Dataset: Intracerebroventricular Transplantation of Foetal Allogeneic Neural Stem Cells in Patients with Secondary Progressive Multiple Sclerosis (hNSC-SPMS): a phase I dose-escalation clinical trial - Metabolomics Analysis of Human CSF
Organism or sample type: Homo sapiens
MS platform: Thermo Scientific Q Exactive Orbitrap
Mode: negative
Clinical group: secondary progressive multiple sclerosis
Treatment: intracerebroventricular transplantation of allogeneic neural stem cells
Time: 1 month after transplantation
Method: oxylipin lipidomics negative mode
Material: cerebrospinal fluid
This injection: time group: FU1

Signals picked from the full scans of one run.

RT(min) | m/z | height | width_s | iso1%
0.64 | 716.6244 | 2.5e5 | 2 | -
0.64 | 708.5915 | 2.4e5 | 4 | -
0.64 | 408.7698 | 2.4e5 | 7 | -
0.64 | 213.0488 | 2.4e5 | 3 | -
0.64 | 574.7484 | 2.3e5 | 6 | -
0.64 | 634.7034 | 2.1e5 | 2 | -
0.64 | 180.0587 | 2.1e5 | 3 | -
0.64 | 266.8642 | 2.0e5 | 4 | -
0.64 | 308.0988 | 1.9e5 | 2 | -
0.64 | 458.8310 | 1.8e5 | 2 | -
0.64 | 120.9536 | 1.7e5 | 4 | -
0.64 | 292.8528 | 1.7e5 | 3 | -
0.64 | 652.6295 | 1.7e5 | 2 | -
0.64 | 606.6518 | 1.7e5 | 2 | -
0.64 | 538.6629 | 1.5e5 | 3 | -
0.64 | 202.0409 | 1.4e5 | 1 | -
0.64 | 224.8648 | 1.4e5 | 2 | -
0.64 | 586.6410 | 1.3e5 | 3 | -
0.64 | 410.9011 | 1.3e5 | 2 | -
0.64 | 692.6622 | 1.1e5 | 2 | -
0.65 | 526.6837 | 3.2e5 | 5 | -
0.65 | 694.5701 | 3.2e5 | 7 | -
0.65 | 504.7637 | 2.2e5 | 3 | -
0.65 | 594.6251 | 2.1e5 | 7 | -
0.65 | 324.8229 | 2.0e5 | 5 | -
0.65 | 764.5540 | 1.9e5 | 2 | -
0.65 | 468.7252 | 1.8e5 | 4 | -
0.65 | 662.5734 | 1.8e5 | 2 | -
0.65 | 478.7067 | 1.7e5 | 3 | -
0.65 | 456.8340 | 1.6e5 | 3 | -
0.65 | 598.6211 | 1.6e5 | 2 | -
0.65 | 410.7324 | 1.6e5 | 2 | -
0.65 | 684.6302 | 1.4e5 | 2 | -
0.65 | 758.5186 | 1.3e5 | 2 | -
0.65 | 744.4985 | 3.2e5 | 6 | -
0.65 | 257.0754 | 2.8e5 | 7 | -
0.65 | 657.5589 | 2.4e5 | 5 | -
0.65 | 536.6660 | 2.0e5 | 7 | -
0.65 | 632.5955 | 1.5e5 | 2 | -
0.65 | 604.6152 | 1.2e5 | 2 | -
